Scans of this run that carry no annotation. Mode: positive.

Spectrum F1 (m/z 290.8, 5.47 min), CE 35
(123.1 31),
(206.9 999),
(207.9 23)

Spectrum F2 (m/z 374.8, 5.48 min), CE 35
(290.8 999),
(308.0 254),
(314.9 25)

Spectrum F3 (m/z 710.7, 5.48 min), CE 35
(290.9 101),
(458.5 315),
(502.4 20),
(542.5 999),
(543.5 25),
(544.5 54),
(574.5 22),
(604.4 114),
(625.7 46),
(626.4 245),
(650.7 29)

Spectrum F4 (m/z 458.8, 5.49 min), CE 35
(206.9 157),
(290.8 999),
(291.8 21),
(374.0 25),
(374.7 221)

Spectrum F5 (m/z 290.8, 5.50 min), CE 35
(123.0 24),
(206.8 999),
(207.9 24)

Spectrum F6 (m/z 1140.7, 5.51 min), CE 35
(879.6 21),
(1010.6 59),
(1011.6 32),
(1053.7 57),
(1054.7 32),
(1081.6 999),
(1082.6 554),
(1083.7 227),
(1084.8 59),
(1111.7 40),
(1121.7 327),
(1122.7 267),
(1123.7 110),
(1124.7 30)

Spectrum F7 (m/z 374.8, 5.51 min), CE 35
(290.8 999),
(308.1 116),
(314.9 49)

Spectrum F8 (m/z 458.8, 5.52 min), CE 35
(206.9 163),
(290.8 999),
(374.6 248)

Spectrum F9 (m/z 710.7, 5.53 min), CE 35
(290.9 121),
(374.6 26),
(458.6 316),
(502.5 30),
(542.5 999),
(543.7 54),
(544.7 105),
(574.6 38),
(604.4 216),
(624.7 44),
(626.0 184),
(626.6 180),
(627.8 55),
(646.5 43),
(650.6 82),
(664.7 44)

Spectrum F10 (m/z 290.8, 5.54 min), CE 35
(122.9 29),
(206.9 999),
(208.0 27)

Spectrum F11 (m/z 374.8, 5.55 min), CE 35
(290.8 999),
(308.0 107),
(314.9 34)

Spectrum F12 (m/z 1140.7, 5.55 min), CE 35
(914.6 21),
(1010.6 59),
(1011.7 29),
(1053.7 48),
(1054.5 43),
(1081.6 999),
(1082.7 541),
(1083.7 200),
(1084.7 57),
(1111.6 28),
(1121.7 393),
(1122.7 194),
(1123.7 89),
(1124.8 20)

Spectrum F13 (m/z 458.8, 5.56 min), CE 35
(206.9 152),
(290.8 999),
(374.6 260),
(398.7 21)

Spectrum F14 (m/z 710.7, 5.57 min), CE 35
(290.9 116),
(458.6 299),
(502.6 20),
(542.5 999),
(543.6 29),
(544.7 62),
(574.4 46),
(604.4 113),
(624.8 30),
(625.9 148),
(626.6 203),
(627.8 28),
(646.5 47),
(650.5 41)

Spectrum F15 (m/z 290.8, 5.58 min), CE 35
(122.9 27),
(206.9 999)

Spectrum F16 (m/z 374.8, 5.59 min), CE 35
(290.8 999),
(308.1 89)

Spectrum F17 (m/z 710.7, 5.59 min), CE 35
(290.8 119),
(374.7 37),
(458.5 259),
(542.5 999),
(543.5 43),
(544.6 21),
(574.5 49),
(604.5 31),
(624.8 33),
(626.3 297),
(646.7 38),
(664.3 23)

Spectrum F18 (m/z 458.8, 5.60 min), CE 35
(206.9 162),
(290.9 999),
(374.7 233)

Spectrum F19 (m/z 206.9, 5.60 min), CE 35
(122.9 999)

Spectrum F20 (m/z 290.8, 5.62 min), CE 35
(123.0 29),
(206.9 999)

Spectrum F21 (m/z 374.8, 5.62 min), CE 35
(290.8 999),
(308.1 62)

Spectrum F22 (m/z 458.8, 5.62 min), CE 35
(206.9 141),
(290.8 999),
(374.6 222)

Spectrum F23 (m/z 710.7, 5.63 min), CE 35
(290.8 96),
(374.7 29),
(458.5 327),
(542.4 999),
(543.5 35),
(604.5 21),
(624.8 33),
(625.8 57),
(626.4 177)

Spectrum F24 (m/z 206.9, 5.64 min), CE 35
(122.9 999)

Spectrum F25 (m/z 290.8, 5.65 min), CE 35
(123.1 29),
(206.9 999),
(207.9 21)

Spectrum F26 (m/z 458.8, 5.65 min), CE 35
(206.9 162),
(290.8 999),
(374.6 244)

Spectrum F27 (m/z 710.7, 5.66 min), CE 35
(290.9 97),
(374.7 32),
(458.6 331),
(542.5 999),
(543.5 30),
(624.5 32),
(625.7 30),
(626.3 220)

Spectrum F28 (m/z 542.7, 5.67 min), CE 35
(290.8 168),
(374.7 81),
(458.5 999),
(459.7 34)

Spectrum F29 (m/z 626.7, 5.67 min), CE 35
(290.9 39),
(458.5 227),
(542.5 999)

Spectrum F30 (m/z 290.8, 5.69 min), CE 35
(123.0 32),
(206.9 999),
(207.9 21)

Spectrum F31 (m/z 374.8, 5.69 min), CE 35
(290.8 999),
(308.0 107)

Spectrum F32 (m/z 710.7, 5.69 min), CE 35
(290.8 114),
(458.5 303),
(541.7 70),
(542.5 999),
(543.6 40),
(625.2 21),
(626.3 219)

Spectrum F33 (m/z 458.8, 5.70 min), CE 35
(206.9 151),
(290.8 999),
(374.6 222)

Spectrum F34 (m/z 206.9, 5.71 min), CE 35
(122.9 999)

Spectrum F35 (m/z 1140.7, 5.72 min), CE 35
(1010.6 55),
(1011.6 23),
(1053.7 29),
(1081.7 999),
(1082.7 616),
(1083.6 228),
(1084.6 77),
(1111.6 22),
(1121.7 380),
(1122.7 222),
(1123.7 85),
(1124.7 24)

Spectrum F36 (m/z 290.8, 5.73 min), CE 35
(123.0 27),
(206.9 999),
(208.0 27)

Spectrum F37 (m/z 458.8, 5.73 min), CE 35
(206.9 131),
(248.0 81),
(251.2 29),
(290.8 999),
(292.0 22),
(317.1 23),
(374.8 220),
(417.9 21),
(421.2 45),
(422.0 25),
(423.2 37)

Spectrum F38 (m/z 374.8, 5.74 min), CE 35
(155.2 21),
(198.2 255),
(199.1 327),
(200.2 25),
(245.3 23),
(290.8 260),
(308.1 999)

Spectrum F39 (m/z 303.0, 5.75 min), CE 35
(122.9 999),
(185.1 22),
(286.2 835)

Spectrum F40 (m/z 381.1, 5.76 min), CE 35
(209.1 156),
(210.1 23),
(211.0 35),
(247.9 999),
(249.0 72),
(250.0 118),
(290.2 62),
(312.0 452),
(313.1 57),
(314.1 56),
(362.2 63),
(363.2 21)

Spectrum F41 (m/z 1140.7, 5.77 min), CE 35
(879.5 22),
(1010.5 40),
(1011.5 37),
(1053.6 35),
(1054.7 31),
(1081.6 999),
(1082.7 593),
(1083.7 232),
(1084.8 57),
(1111.6 29),
(1121.7 340),
(1122.7 218),
(1123.6 95)

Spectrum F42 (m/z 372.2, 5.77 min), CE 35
(154.2 103),
(198.1 999),
(199.1 82),
(282.3 59)

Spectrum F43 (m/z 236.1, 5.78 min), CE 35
(86.1 999),
(87.1 58),
(149.0 211),
(150.1 21),
(177.0 57),
(192.1 143)

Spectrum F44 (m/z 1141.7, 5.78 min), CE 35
(1010.5 53),
(1011.7 24),
(1053.6 46),
(1081.6 999),
(1082.7 579),
(1083.7 256),
(1084.7 73),
(1111.7 33),
(1121.7 391),
(1122.7 270),
(1123.7 101),
(1124.7 23)

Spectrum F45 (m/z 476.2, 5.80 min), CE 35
(134.1 999),
(145.0 45),
(163.0 270),
(181.2 176),
(216.2 99),
(217.2 35),
(228.4 32),
(235.2 70),
(295.5 61),
(296.1 154),
(306.6 37),
(322.4 44),
(325.0 161),
(342.5 477),
(343.2 633),
(345.0 34),
(346.2 39),
(378.0 165)

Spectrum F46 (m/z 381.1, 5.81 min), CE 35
(209.1 39),
(210.1 20),
(247.2 283),
(248.0 505),
(249.1 58),
(250.1 48),
(290.1 45),
(310.1 24),
(311.9 999),
(313.0 105),
(314.1 91),
(362.1 23)

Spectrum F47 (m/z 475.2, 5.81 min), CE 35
(127.0 32),
(133.5 120),
(134.2 999),
(159.8 28),
(162.9 184),
(184.1 64),
(288.4 44),
(295.9 88),
(305.1 39),
(306.9 78),
(307.6 29),
(325.0 176),
(340.2 82),
(341.2 179),
(342.0 175),
(343.1 599),
(377.1 34),
(438.1 54)

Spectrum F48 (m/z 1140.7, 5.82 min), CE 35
(1010.6 59),
(1011.7 31),
(1053.6 40),
(1081.7 999),
(1082.7 503),
(1083.7 193),
(1084.8 49),
(1112.5 23),
(1121.7 334),
(1122.7 228),
(1123.6 84)

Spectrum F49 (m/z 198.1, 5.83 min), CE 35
(60.0 24),
(95.1 61),
(154.2 999),
(155.2 80)

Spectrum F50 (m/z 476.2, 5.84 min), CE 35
(134.1 999),
(135.1 45),
(145.2 68),
(163.0 281),
(181.2 107),
(216.1 103),
(217.0 80),
(222.3 46),
(259.2 69),
(289.2 75),
(296.1 250),
(299.2 41),
(306.7 54),
(307.6 55),
(342.2 143),
(343.0 665),
(347.1 39),
(378.1 93)

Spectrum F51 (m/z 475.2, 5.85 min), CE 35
(134.1 999),
(163.0 351),
(181.1 164),
(184.1 97),
(243.0 33),
(289.2 38),
(293.0 47),
(295.8 128),
(307.2 110),
(325.5 108),
(329.3 75),
(340.2 62),
(341.1 428),
(342.4 617),
(343.2 517),
(378.2 118),
(456.1 126),
(457.0 92)

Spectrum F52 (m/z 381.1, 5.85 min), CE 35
(247.0 191),
(248.0 131),
(290.2 36),
(311.9 999),
(313.0 119),
(314.0 90)

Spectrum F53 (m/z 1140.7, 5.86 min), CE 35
(1010.5 34),
(1011.7 38),
(1012.7 20),
(1053.7 42),
(1054.8 31),
(1081.7 999),
(1082.7 666),
(1083.7 280),
(1084.7 84),
(1111.6 47),
(1113.7 22),
(1121.7 334),
(1122.7 281),
(1123.7 89),
(1124.7 25)

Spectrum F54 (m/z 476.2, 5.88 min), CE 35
(134.1 187),
(163.0 55),
(181.2 30),
(184.2 999),
(185.1 124),
(222.0 31),
(258.7 25),
(289.2 35),
(306.8 25),
(320.1 23),
(325.0 43),
(329.3 47),
(342.2 131),
(343.0 215),
(371.2 26),
(378.2 44),
(386.1 21),
(426.7 66)

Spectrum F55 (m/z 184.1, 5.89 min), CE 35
(60.0 143),
(71.1 27),
(86.1 999),
(87.2 45),
(125.0 315),
(166.1 38),
(167.1 80),
(168.1 20)

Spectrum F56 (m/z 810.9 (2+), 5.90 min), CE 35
(666.1 151),
(679.9 359),
(680.6 260),
(722.6 117),
(723.5 32),
(727.7 44),
(736.7 999),
(737.5 191),
(788.2 201),
(789.4 39),
(793.4 36),
(794.2 39),
(994.6 47),
(1065.5 73),
(1066.5 48),
(1164.6 173),
(1165.5 92),
(1221.5 107)

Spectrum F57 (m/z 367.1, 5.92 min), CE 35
(104.2 779),
(105.1 87),
(184.1 999),
(185.2 99),
(198.2 277),
(308.1 47)

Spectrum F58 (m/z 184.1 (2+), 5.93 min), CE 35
(60.2 123),
(86.1 999),
(87.2 66),
(124.9 327),
(166.1 42),
(167.1 49)

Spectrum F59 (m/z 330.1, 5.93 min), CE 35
(184.2 999),
(311.2 30),
(312.4 33)

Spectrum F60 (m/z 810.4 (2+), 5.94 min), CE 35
(666.2 231),
(680.0 899),
(681.1 202),
(722.6 172),
(728.2 105),
(736.4 999),
(737.1 970),
(788.1 430),
(789.1 60),
(793.7 75),
(994.4 83),
(995.6 59),
(1065.5 132),
(1066.4 73),
(1164.7 241),
(1165.7 134),
(1221.7 100),
(1222.6 98)

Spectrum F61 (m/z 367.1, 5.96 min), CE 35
(104.2 646),
(105.3 68),
(184.2 999),
(185.2 57),
(198.1 156),
(308.2 30),
(348.2 23),
(349.2 23)

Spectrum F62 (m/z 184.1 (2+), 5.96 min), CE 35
(60.0 137),
(71.1 36),
(86.1 999),
(87.2 60),
(125.0 310),
(166.2 33),
(167.1 32)

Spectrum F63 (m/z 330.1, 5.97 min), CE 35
(184.1 999),
(253.1 43),
(311.0 109),
(312.3 27),
(313.2 44)

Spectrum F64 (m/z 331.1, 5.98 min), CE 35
(148.1 43),
(184.1 999),
(198.4 21)

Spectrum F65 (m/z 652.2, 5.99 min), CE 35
(199.1 58),
(222.4 49),
(236.5 24),
(258.7 36),
(289.0 87),
(307.4 62),
(324.8 999),
(325.5 88),
(343.3 23),
(353.9 122),
(355.1 48),
(441.4 44),
(456.2 38),
(471.8 98),
(475.1 110),
(486.8 549),
(504.9 409),
(607.6 82)

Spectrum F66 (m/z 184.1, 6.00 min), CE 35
(60.1 124),
(71.1 26),
(86.1 999),
(87.1 57),
(125.0 311),
(166.0 36),
(167.1 33)

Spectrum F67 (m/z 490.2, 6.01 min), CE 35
(148.2 999),
(305.2 29),
(343.2 35)

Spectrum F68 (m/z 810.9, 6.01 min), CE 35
(308.3 59),
(456.6 27),
(658.3 24),
(666.2 166),
(680.1 551),
(681.1 99),
(722.6 202),
(723.6 46),
(727.7 46),
(728.7 27),
(736.6 999),
(737.4 139),
(738.2 32),
(788.1 47),
(789.1 33),
(793.4 121)

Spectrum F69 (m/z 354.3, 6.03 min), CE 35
(104.1 506),
(148.1 44),
(207.1 999)

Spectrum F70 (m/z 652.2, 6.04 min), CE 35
(207.2 47),
(235.4 82),
(246.9 30),
(258.9 116),
(289.0 511),
(308.0 268),
(324.9 999),
(344.1 44),
(434.0 69),
(450.0 79),
(457.4 74),
(472.0 280),
(487.0 446),
(503.8 48)

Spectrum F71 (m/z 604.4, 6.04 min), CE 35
(222.2 69),
(390.3 82),
(392.0 107),
(393.4 382),
(410.5 107),
(443.2 666),
(456.6 763),
(457.3 999),
(506.1 175)

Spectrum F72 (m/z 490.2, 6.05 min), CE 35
(148.1 999),
(343.2 22)

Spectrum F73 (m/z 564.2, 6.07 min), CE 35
(163.0 37),
(237.2 34),
(255.0 999),
(325.1 23),
(416.3 65),
(417.0 282)

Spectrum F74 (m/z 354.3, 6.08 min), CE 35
(104.2 454),
(130.2 22),
(148.1 134),
(207.1 999),
(249.2 22)

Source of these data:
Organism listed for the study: Glycine max
Instrument: LTQ-FT (Thermo Fisher Scientific)
This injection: cultivar: Koitozairai; tissue: green seed; organism: Glycine max
Dataset: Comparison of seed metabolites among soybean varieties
